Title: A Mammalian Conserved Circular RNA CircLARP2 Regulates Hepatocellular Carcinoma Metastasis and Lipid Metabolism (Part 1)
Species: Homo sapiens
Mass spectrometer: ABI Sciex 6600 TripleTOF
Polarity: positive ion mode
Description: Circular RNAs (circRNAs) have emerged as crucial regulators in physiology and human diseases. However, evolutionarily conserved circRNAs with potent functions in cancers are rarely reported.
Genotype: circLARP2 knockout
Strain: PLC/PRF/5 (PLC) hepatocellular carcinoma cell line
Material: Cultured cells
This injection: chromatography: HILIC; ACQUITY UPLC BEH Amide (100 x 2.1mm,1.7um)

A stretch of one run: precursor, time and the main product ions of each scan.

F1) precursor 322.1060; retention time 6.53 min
130.048[50]; 176.038[100]

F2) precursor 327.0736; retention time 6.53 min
98.980[100]; 116.069[50]; 151.094[50]; 195.068[50]; 200.038[50]; 220.070[50]

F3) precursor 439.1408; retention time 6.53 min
277.093[50]; 324.105[100]; 361.168[50]

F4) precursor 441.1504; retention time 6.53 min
136.049[25]; 136.056[50]; 144.069[100]; 231.044[25]; 277.093[25]; 298.093[25]; 441.149[50]

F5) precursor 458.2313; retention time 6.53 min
104.107[33]; 197.099[33]; 221.012[33]; 221.028[33]; 280.081[33]; 280.097[33]; 281.072[33]; 281.091[67]; 281.107[33]; 458.226[100]

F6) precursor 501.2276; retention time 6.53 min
70.065[50]; 200.042[100]; 289.024[50]; 317.158[50]

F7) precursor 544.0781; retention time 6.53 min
136.063[100]; 348.070[100]; 348.093[67]; 428.040[67]; 439.162[33]

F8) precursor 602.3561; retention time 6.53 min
70.065[100]; 86.096[50]; 260.026[50]; 326.124[50]; 360.154[50]; 364.133[50]; 405.025[50]; 407.222[50]; 408.235[100]; 571.331[100]

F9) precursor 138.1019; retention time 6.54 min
81.051[100]

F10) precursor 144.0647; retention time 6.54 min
58.062[100]

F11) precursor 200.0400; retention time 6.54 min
54.985[33]; 96.080[33]; 98.973[100]; 110.070[33]; 117.940[33]; 129.098[33]; 137.083[33]

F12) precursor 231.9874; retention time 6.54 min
85.023[10]; 89.038[5]; 133.085[35]; 133.091[20]; 146.053[10]; 160.071[20]; 160.081[26]; 161.064[10]; 161.086[100]

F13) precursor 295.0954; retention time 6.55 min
120.085[100]; 162.027[100]; 174.066[100]; 203.042[100]

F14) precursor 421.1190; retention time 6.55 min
136.036[33]; 177.037[67]; 216.006[33]; 221.020[67]; 222.016[33]; 235.049[33]; 245.064[33]; 331.084[67]; 391.097[67]; 391.128[100]

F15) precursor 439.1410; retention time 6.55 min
213.124[33]; 239.149[33]; 277.070[67]; 277.086[100]; 324.080[33]; 324.100[33]

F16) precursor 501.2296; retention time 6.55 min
70.064[100]; 164.026[50]; 242.118[50]; 317.148[50]; 501.229[100]

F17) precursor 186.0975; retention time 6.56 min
43.030[16]; 60.051[16]; 81.044[32]; 81.052[16]; 123.064[100]; 125.082[16]

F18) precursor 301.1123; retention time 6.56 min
70.063[50]; 152.040[100]; 152.056[100]; 158.082[50]; 169.065[100]; 194.051[100]

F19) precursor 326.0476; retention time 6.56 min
130.054[100]; 177.022[100]; 177.996[100]

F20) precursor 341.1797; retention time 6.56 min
70.063[40]; 132.068[60]; 155.079[40]; 192.070[100]; 193.060[40]; 200.034[40]; 209.100[60]; 209.114[100]; 234.085[60]; 306.105[40]

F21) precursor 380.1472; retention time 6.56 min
76.018[50]; 84.039[50]; 112.041[50]; 130.038[50]; 130.048[50]; 131.053[50]; 148.042[100]; 162.023[100]; 168.100[50]; 233.048[100]

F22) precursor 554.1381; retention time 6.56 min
200.032[50]; 377.066[50]; 377.088[100]; 399.063[50]; 399.088[50]

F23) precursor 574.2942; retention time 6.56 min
200.040[25]; 574.298[100]

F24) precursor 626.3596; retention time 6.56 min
72.079[50]; 200.040[50]; 389.060[100]; 449.047[50]; 525.310[50]; 582.330[100]; 583.260[50]; 608.349[50]; 609.344[50]

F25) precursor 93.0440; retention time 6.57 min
66.035[100]

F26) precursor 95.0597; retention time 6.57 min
68.049[100]

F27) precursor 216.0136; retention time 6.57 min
44.050[100]; 84.050[8]; 98.990[16]

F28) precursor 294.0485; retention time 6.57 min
46.064[33]; 46.070[67]; 86.087[33]; 86.096[100]; 100.020[33]; 104.103[33]; 127.043[33]; 146.014[33]; 203.038[67]; 203.062[67]

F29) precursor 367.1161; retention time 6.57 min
140.994[6]; 146.017[13]; 150.982[6]; 165.020[6]; 165.986[9]; 168.003[100]; 188.030[9]; 205.068[13]; 250.052[9]; 367.121[99]

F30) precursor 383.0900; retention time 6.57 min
40.961[25]; 161.993[25]; 168.963[25]; 184.011[25]; 227.061[100]; 256.017[25]; 293.131[50]; 323.122[100]; 323.142[50]; 365.158[50]

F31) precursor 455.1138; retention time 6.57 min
196.967[20]; 367.067[20]; 401.216[20]; 411.165[20]; 455.110[100]

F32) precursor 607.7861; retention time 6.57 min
70.068[33]; 167.097[67]; 178.056[33]; 195.086[100]; 195.090[33]; 196.085[33]; 216.020[33]; 326.127[67]; 326.142[67]; 607.777[67]

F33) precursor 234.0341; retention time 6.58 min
45.038[50]; 70.066[50]; 84.042[50]; 104.995[100]; 106.026[50]; 111.040[50]; 123.052[100]; 123.064[50]; 155.072[100]; 174.018[50]

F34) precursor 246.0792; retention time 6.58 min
61.005[33]; 72.042[67]; 84.081[100]; 89.044[33]; 97.029[33]; 98.060[67]; 98.092[33]; 108.085[33]; 114.052[33]; 117.099[33]

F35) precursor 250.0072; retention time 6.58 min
70.067[50]; 76.039[50]; 84.039[50]; 97.031[100]; 100.015[50]; 101.018[50]; 101.031[50]; 116.022[100]; 117.013[50]; 204.061[100]

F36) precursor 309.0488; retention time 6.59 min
59.059[33]; 74.060[67]; 84.043[33]; 102.051[67]; 120.066[100]; 130.043[33]; 130.059[67]; 208.010[33]; 264.034[33]

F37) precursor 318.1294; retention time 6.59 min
186.082[100]

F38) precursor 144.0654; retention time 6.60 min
84.039[100]

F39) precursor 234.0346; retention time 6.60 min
45.042[33]; 55.053[33]; 58.989[33]; 59.062[33]; 62.985[67]; 84.046[33]; 104.987[33]; 104.995[33]; 110.072[33]; 123.058[100]

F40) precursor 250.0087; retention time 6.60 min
84.039[33]; 97.031[67]; 100.017[33]; 101.028[100]; 102.050[33]; 116.010[33]; 117.016[33]; 129.016[33]; 130.040[33]; 136.061[33]

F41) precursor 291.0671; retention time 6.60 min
44.049[50]; 84.048[100]; 130.051[50]; 142.064[50]; 144.924[50]; 187.047[50]; 187.055[50]

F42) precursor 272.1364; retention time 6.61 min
72.083[33]; 138.979[33]; 140.993[33]; 150.980[67]; 165.997[67]; 168.003[100]; 168.025[33]; 178.978[33]; 195.072[33]; 213.081[67]

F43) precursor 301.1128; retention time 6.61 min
84.044[100]; 130.056[100]; 135.051[100]; 152.038[50]; 169.061[100]; 169.070[50]

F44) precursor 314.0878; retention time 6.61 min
70.065[100]; 97.070[50]; 195.115[50]

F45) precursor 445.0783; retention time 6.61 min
104.054[33]; 174.014[33]; 195.984[33]; 238.012[100]; 256.015[100]; 256.033[33]; 289.959[33]; 325.095[33]; 428.090[33]

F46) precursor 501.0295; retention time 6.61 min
185.092[33]; 260.110[100]; 289.005[33]; 289.022[100]; 289.041[100]; 307.022[33]; 317.128[33]; 426.184[33]; 426.202[67]; 483.215[33]

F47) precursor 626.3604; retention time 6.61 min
70.065[3]; 104.050[3]; 200.040[3]; 471.029[3]; 582.336[7]; 582.367[3]; 608.321[3]; 609.333[3]; 617.292[3]; 626.364[100]

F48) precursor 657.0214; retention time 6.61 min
350.983[67]; 350.999[100]; 351.007[33]; 430.961[33]; 480.125[33]

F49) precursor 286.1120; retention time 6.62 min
81.030[50]; 103.035[50]; 108.051[100]; 137.092[100]

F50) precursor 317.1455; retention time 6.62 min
70.065[100]; 84.080[50]; 130.091[50]; 143.116[100]; 147.109[50]; 183.122[50]; 197.052[50]

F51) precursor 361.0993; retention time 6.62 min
70.069[37]; 100.048[25]; 112.084[25]; 113.073[25]; 116.070[25]; 158.091[49]; 198.091[49]; 214.003[100]; 215.114[37]; 315.131[49]

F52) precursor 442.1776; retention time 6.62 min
195.074[50]; 221.091[25]; 226.066[25]; 239.101[75]; 239.114[75]; 244.083[25]; 301.148[50]; 345.129[100]

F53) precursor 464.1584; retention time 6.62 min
464.168[100]

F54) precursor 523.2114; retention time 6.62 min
280.095[25]; 466.190[25]; 523.209[100]

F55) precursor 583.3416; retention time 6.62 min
70.067[7]; 161.119[4]; 161.132[7]; 169.132[4]; 197.123[7]; 200.040[7]; 227.096[7]; 357.253[36]; 486.284[7]; 583.337[100]

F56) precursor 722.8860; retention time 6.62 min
573.291[100]; 573.318[100]; 573.344[50]; 573.812[50]; 583.337[50]; 641.272[50]; 714.322[50]; 714.356[50]; 722.888[50]

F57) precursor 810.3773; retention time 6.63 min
760.001[100]

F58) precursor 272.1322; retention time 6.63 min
83.061[33]; 150.987[100]; 168.007[67]; 195.082[67]

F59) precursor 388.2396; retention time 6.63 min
89.055[33]; 129.048[33]; 133.088[67]; 211.161[33]; 256.049[33]; 256.175[33]; 289.158[33]; 371.198[100]; 371.233[67]

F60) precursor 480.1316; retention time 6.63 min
72.080[23]; 233.129[23]; 250.167[23]; 333.048[23]; 365.145[23]; 382.073[23]; 402.286[23]; 436.275[23]; 463.242[23]; 480.134[100]
